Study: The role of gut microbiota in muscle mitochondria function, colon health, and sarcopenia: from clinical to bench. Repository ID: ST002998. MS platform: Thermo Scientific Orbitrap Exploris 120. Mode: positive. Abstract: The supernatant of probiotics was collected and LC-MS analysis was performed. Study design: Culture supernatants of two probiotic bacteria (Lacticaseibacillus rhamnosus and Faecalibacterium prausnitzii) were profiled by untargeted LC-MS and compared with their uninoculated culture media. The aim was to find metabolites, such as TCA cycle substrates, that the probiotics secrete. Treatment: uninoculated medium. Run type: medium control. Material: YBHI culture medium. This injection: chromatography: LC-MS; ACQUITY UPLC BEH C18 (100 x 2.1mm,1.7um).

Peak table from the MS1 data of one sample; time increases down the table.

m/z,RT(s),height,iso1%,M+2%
420.2,73,1.1e6,-,-
248.1,73,6.7e5,-,-
375.1,73,4.4e5,-,-
457.3,73,3.0e5,-,-
190.1,73,2.6e5,-,-
181.1,74,1.9e6,11,-
126.1,74,1.6e6,-,-
319.1,74,1.6e6,11,-
431.3,74,4.8e5,-,-
519.3,74,2.9e5,-,-
89.1,74,3.2e6,-,-
197.1,74,1.4e6,-,-
75.1,74,4.8e5,-,-
129.1,74,2.6e5,-,-
157.1,74,2.3e5,-,-
344.2,75,4.4e5,-,-
594.4,75,2.6e5,-,-
83.1,75,2.5e5,-,-
614.4,76,2.5e5,37,-
259.1,76,1.5e6,-,-
475.3,77,2.8e5,-,-
191.2,78,3.5e6,15,-
291.1,78,1.6e6,-,-
311.1,78,1.2e6,17,-
398.2,78,3.1e5,-,-
307.1,78,2.9e5,-,-
416.2,78,2.5e5,-,-
127.1,78,1.3e6,-,-
400.2,78,5.7e5,23,-
216.1,78,4.7e5,-,-
394.2,78,2.4e5,-,-
300.1,79,3.4e6,-,-
233.1,79,3.0e6,-,-
289.1,79,1.8e6,-,-
453.3,79,1.3e6,22,-
316.1,79,7.0e5,17,-
380.3,79,6.2e5,17,-
473.3,79,3.5e5,-,-
282.1,79,2.9e5,-,-
261.1,80,3.0e6,12,-
354.1,80,6.2e5,-,-
487.3,80,4.3e5,24,-
284.1,80,4.2e5,-,-
323.2,80,2.7e5,-,-
348.3,80,2.3e5,-,-
113.0,80,3.3e6,-,-
719.1,80,8.2e5,-,-
264.1,80,3.1e5,-,-
442.1,80,2.7e5,-,-
338.0,81,2.7e6,-,-
340.0,81,2.3e6,-,-
717.1,81,1.9e6,-,-
709.1,81,1.9e6,-,-
336.1,81,1.5e6,-,-
179.0,81,1.3e6,-,-
177.1,81,1.3e6,-,-
342.0,81,9.5e5,-,-
287.0,81,7.8e5,-,-
707.1,81,6.4e5,-,-
444.1,81,6.0e5,-,-
87.0,81,3.8e5,-,-
391.1,81,3.3e5,-,-
399.2,81,3.0e5,-,-
497.1,81,2.4e5,-,-
104.1,82,1.8e6,-,-
155.1,82,1.3e6,-,-
340.2,82,9.5e5,-,-
721.1,82,2.8e5,-,-
84.1,82,3.0e6,6,-
393.0,82,2.6e5,-,-
1192.1,82,2.5e5,-,-
293.2,83,3.7e6,15,-
332.1,83,1.7e6,-,-
185.1,83,1.4e6,-,-
223.1,83,8.4e5,-,-
276.1,83,4.4e5,-,-
89.0,83,2.5e5,-,-
267.2,84,1.1e6,-,-
331.1,84,1.6e6,-,-
152.0,84,8.9e5,-,-
258.1,84,6.8e5,-,-
642.3,84,5.0e5,-,-
249.1,85,3.6e6,-,-
194.1,85,1.5e6,-,-
231.1,85,6.6e5,-,-
566.4,85,5.8e5,-,-
344.2,86,5.9e5,-,-
186.1,86,5.7e5,-,-
175.0,87,2.8e6,-,-
273.1,87,1.1e6,-,-
116.1,87,1.1e6,-,-
346.1,87,8.8e5,-,-
380.3,87,3.4e5,-,-
195.1,88,9.1e5,-,-
314.1,88,6.4e5,-,-
450.1,88,4.9e5,-,-
475.3,88,3.1e5,-,-
222.1,89,3.4e6,-,-
310.1,89,1.1e6,-,-
381.2,89,6.2e5,-,-
73.0,89,6.1e5,-,-
400.2,89,4.8e5,-,-
207.1,89,4.7e5,-,-
543.2,89,4.3e5,-,-
98.1,89,3.4e5,-,-
200.1,90,3.4e6,-,-
499.1,90,4.6e5,-,-
292.1,90,8.3e5,-,-
178.1,90,4.4e5,-,-
393.0,90,3.8e5,-,-
366.2,90,3.1e5,-,-
71.0,90,2.6e5,-,-
126.1,91,5.7e5,-,-
358.3,91,3.9e5,-,-
151.1,92,2.1e6,-,-
272.1,92,5.9e5,-,-
72.1,92,2.8e5,-,-
501.1,92,2.6e5,-,-
875.1,92,3.5e5,-,-
294.1,92,2.7e5,-,-
150.1,92,2.3e5,-,-
209.2,93,8.3e5,-,-
301.1,94,2.5e6,15,-
143.1,94,6.0e5,-,-
234.1,94,3.8e5,-,-
721.1,94,2.9e5,-,-
192.1,94,2.9e5,-,-
313.1,94,2.4e5,-,-
239.2,94,2.0e6,16,-
259.1,94,1.6e6,12,8
282.2,94,1.6e6,-,-
390.2,94,6.1e5,18,-
1192.1,94,3.4e5,-,-
254.1,95,2.7e6,-,-
163.1,95,2.0e6,-,-
237.1,95,1.6e6,-,-
219.1,95,1.1e6,-,-
85.0,95,9.2e5,-,-
145.0,95,8.4e5,15,-
91.0,95,3.2e5,-,-
108.1,95,2.7e5,-,-
874.1,95,2.6e5,-,-
215.1,96,2.1e6,15,-
214.1,96,7.7e5,-,-
97.0,96,6.1e5,-,-
189.1,98,2.7e6,9,-
125.1,98,3.2e5,-,-
156.1,98,2.1e6,9,-
273.2,98,7.2e5,-,-
158.1,99,2.2e6,-,-
311.1,99,4.8e5,-,-
300.1,100,4.5e5,-,-
253.2,100,3.9e5,-,-
554.1,100,3.2e5,-,-
1198.1,100,2.4e5,-,-
446.1,101,9.8e5,-,-
444.1,101,6.9e5,-,-
707.1,101,5.2e5,-,-
553.1,101,3.6e5,-,-
255.1,102,5.6e5,-,-
1194.1,102,4.5e5,-,-
110.1,102,4.4e5,-,-
1190.1,102,2.8e5,-,-
448.0,102,5.8e5,-,-
232.1,102,2.4e5,-,-
259.1,103,1.4e6,-,-
199.1,103,4.0e5,-,-
204.1,103,3.7e5,-,-
453.3,104,3.5e6,22,-
330.2,104,3.4e6,-,-
225.1,104,1.5e6,-,-
471.3,104,1.0e6,-,-
491.2,104,7.9e5,-,-
457.3,104,7.8e5,-,-
70.1,104,5.5e5,-,-
309.1,104,5.3e5,-,-
211.1,104,3.8e5,-,-
127.0,104,3.4e6,-,-
352.2,104,2.2e6,-,-
313.1,104,1.2e6,-,-
364.2,104,9.8e5,-,-
673.4,104,7.2e5,-,-
82.1,104,5.0e5,-,-
763.4,105,2.5e6,40,-
578.4,105,2.3e6,-,-
600.3,105,1.5e6,44,-
201.1,105,1.2e6,-,-
173.1,105,1.2e6,-,-
563.2,105,1.1e6,-,-
636.4,105,3.0e5,-,-
271.2,106,1.9e6,-,-
164.1,106,1.4e6,-,-
187.1,106,1.4e6,-,-
345.1,106,1.3e6,-,-
331.2,106,1.0e6,-,-
571.2,106,9.3e5,-,-
596.3,106,8.2e5,-,-
417.2,106,7.0e5,-,-
618.3,106,6.6e5,-,-
442.2,106,3.6e5,-,-
366.2,106,2.7e6,24,-
551.3,106,1.9e6,29,-
213.2,106,1.8e6,-,-
384.2,106,1.6e6,-,-
439.3,106,1.4e6,-,-
687.5,106,1.2e6,-,-
709.5,106,1.2e6,44,-
382.2,106,1.2e6,-,-
727.4,106,7.4e5,-,-
183.1,106,6.6e5,-,-
400.2,106,5.9e5,-,-
328.2,106,5.7e5,-,-
202.1,106,3.8e5,-,-
697.5,106,3.7e5,-,-
626.3,106,3.5e5,-,-
548.2,106,3.3e5,-,-
190.1,107,9.7e5,-,-
151.1,107,7.0e5,-,-
223.1,107,5.7e5,-,-
872.5,107,5.2e5,-,-
605.2,107,4.6e5,-,-
737.4,107,4.5e5,-,-
126.1,107,4.0e5,-,-
217.0,107,3.3e5,-,-
463.3,107,3.2e5,-,-
588.4,108,1.6e6,32,-
291.2,108,1.1e6,-,-
358.2,108,6.0e5,-,-
182.1,108,5.6e5,-,-
192.1,108,3.5e5,-,-
86.1,108,2.5e6,-,-
773.4,108,2.5e6,47,-
556.3,108,2.0e6,-,-
261.1,108,1.3e6,-,-
372.2,108,1.2e6,-,-
440.2,108,1.2e6,-,-
793.4,108,1.2e6,67,-
421.2,108,1.2e6,-,-
227.2,108,7.5e5,-,-
608.4,108,7.3e5,54,-
461.3,108,4.0e5,-,-
668.4,109,2.3e6,46,-
72.1,109,1.7e6,-,-
688.3,109,1.4e6,-,-
446.2,109,9.7e5,-,-
594.4,109,8.0e5,-,-
214.1,109,7.9e5,-,-
207.1,109,7.1e5,-,-
307.2,109,4.8e5,-,-
503.3,109,4.5e5,-,-
392.2,109,2.5e5,-,-
408.2,110,3.5e6,30,-
509.3,110,1.8e6,-,-
554.3,110,1.2e6,-,-
287.1,110,1.1e6,-,-
527.3,110,1.0e6,-,-
574.4,110,9.4e5,34,-
686.3,110,9.0e5,-,-
312.1,110,8.6e5,-,-
606.4,110,7.3e5,-,-
430.2,110,6.9e5,-,-
538.3,110,6.7e5,-,-
465.3,110,6.4e5,-,-
529.3,110,5.0e5,-,-
419.2,110,4.8e5,-,-
791.4,110,4.8e5,-,-
614.4,110,4.7e5,-,-
493.3,110,4.0e5,-,-
532.3,110,3.7e5,-,-
85.1,110,2.9e5,-,-
480.3,110,2.8e5,-,-
86.1,110,3.1e6,-,-
507.3,110,1.7e6,-,-
455.3,110,1.6e6,36,-
285.1,110,1.4e6,-,-
340.2,110,1.4e6,-,-
449.3,110,1.1e6,28,-
150.1,110,9.5e5,-,-
525.3,110,6.4e5,-,-
562.4,110,4.4e5,-,-
531.3,110,4.1e5,-,-
683.4,110,3.6e5,-,-
569.2,110,3.5e5,-,-
219.1,111,2.2e6,19,-
323.1,111,1.4e6,-,-
671.4,111,1.0e6,-,-
523.3,111,9.8e5,-,-
290.1,111,8.5e5,-,-
654.3,111,7.2e5,-,-
130.1,111,4.9e5,-,-
535.3,111,3.9e5,-,-
676.3,111,3.5e5,-,-
560.3,111,3.5e5,-,-
475.3,112,2.9e6,30,18
97.1,112,2.7e6,-,-
634.4,112,1.8e6,34,13
690.3,112,1.2e6,-,-
205.1,112,8.2e5,-,-
222.1,112,5.1e5,-,-
630.4,112,4.5e5,-,-
481.2,112,4.4e5,-,-
218.1,112,4.1e5,-,-
157.1,112,2.4e5,-,-
652.3,112,2.1e6,42,-
289.1,112,1.0e6,-,-
592.4,112,1.0e6,37,-
707.4,112,8.0e5,62,-
120.1,112,5.6e5,-,-
447.3,112,3.8e5,-,-
583.4,112,3.5e5,-,-
215.1,113,2.4e6,9,26
273.1,113,2.3e6,15,-
412.2,113,1.7e6,22,-
337.1,113,1.4e6,-,-
144.1,113,8.5e5,-,-
444.3,113,8.2e5,-,-
103.1,113,7.6e5,-,-
719.4,113,7.5e5,44,-
765.4,113,7.2e5,35,-
469.3,113,7.0e5,-,-
403.2,113,6.9e5,-,-
259.1,113,6.3e5,-,-
647.4,113,6.2e5,-,-
741.4,113,4.7e5,-,-
355.2,113,4.5e5,-,-
801.4,113,3.9e5,-,-
456.2,113,3.6e5,-,-
703.6,113,3.2e5,-,-
161.1,113,3.2e5,-,-
194.1,113,2.4e5,-,-
428.3,114,2.9e6,-,-
229.1,114,2.2e6,19,-
429.3,114,1.7e6,-,-
313.2,114,1.2e6,-,-
479.3,114,9.7e5,-,-
228.1,114,9.4e5,-,-
497.3,114,8.0e5,-,-
576.3,114,6.4e5,-,-
431.2,114,4.6e5,-,-
364.2,114,3.2e5,-,-
487.3,114,3.1e5,-,-
142.0,114,3.1e5,-,-
255.1,114,2.8e5,-,-
352.2,114,2.9e6,21,-
705.5,114,2.0e6,44,-
681.4,114,1.8e6,34,-
659.5,114,1.7e6,-,-
643.4,114,1.5e6,34,-
326.2,114,1.5e6,-,-
665.4,114,1.2e6,33,-
368.2,114,1.1e6,-,-
402.2,114,6.5e5,-,-
495.3,114,6.3e5,-,-
171.1,114,5.1e5,-,-
727.4,114,4.3e5,-,-
541.4,114,3.5e5,-,-
473.3,115,3.0e6,24,-
184.1,115,1.0e6,-,-
370.2,115,9.5e5,23,-
517.3,115,9.1e5,-,-
645.5,115,6.9e5,-,-
667.4,115,6.7e5,47,-
627.4,115,6.0e5,-,-
99.1,115,5.4e5,-,-
649.4,115,4.9e5,39,-
718.3,115,3.5e5,-,-
451.3,115,3.5e5,-,-
725.4,115,3.4e5,55,-
539.3,115,3.1e5,-,-
295.1,115,2.7e5,-,-
348.2,116,2.7e6,19,-
638.4,116,1.6e6,39,-
298.1,116,1.5e6,-,-
689.4,116,1.4e6,41,-
470.3,116,1.3e6,-,-
684.4,116,1.2e6,-,-
186.1,116,1.0e6,-,-
351.2,116,9.7e5,-,-
642.3,116,9.0e5,-,-
242.1,116,8.8e5,-,-
657.3,116,7.0e5,-,-
691.4,116,6.6e5,56,-
258.1,116,6.4e5,-,-
152.1,116,6.0e5,-,-
277.1,116,5.5e5,-,-
651.4,116,5.0e5,-,-
156.1,116,4.4e5,-,-
435.3,116,3.1e6,23,-
88.1,116,3.0e6,-,-
489.3,116,1.8e6,39,-
389.2,116,1.7e6,-,-
227.2,116,1.5e6,-,-
332.2,116,1.4e6,-,-
287.1,116,1.3e6,30,-
169.1,116,9.8e5,-,-
625.3,116,4.1e5,-,-
578.4,116,3.3e5,-,-
564.3,117,9.8e5,-,-
538.3,117,5.9e5,-,-
619.4,117,4.2e5,-,-
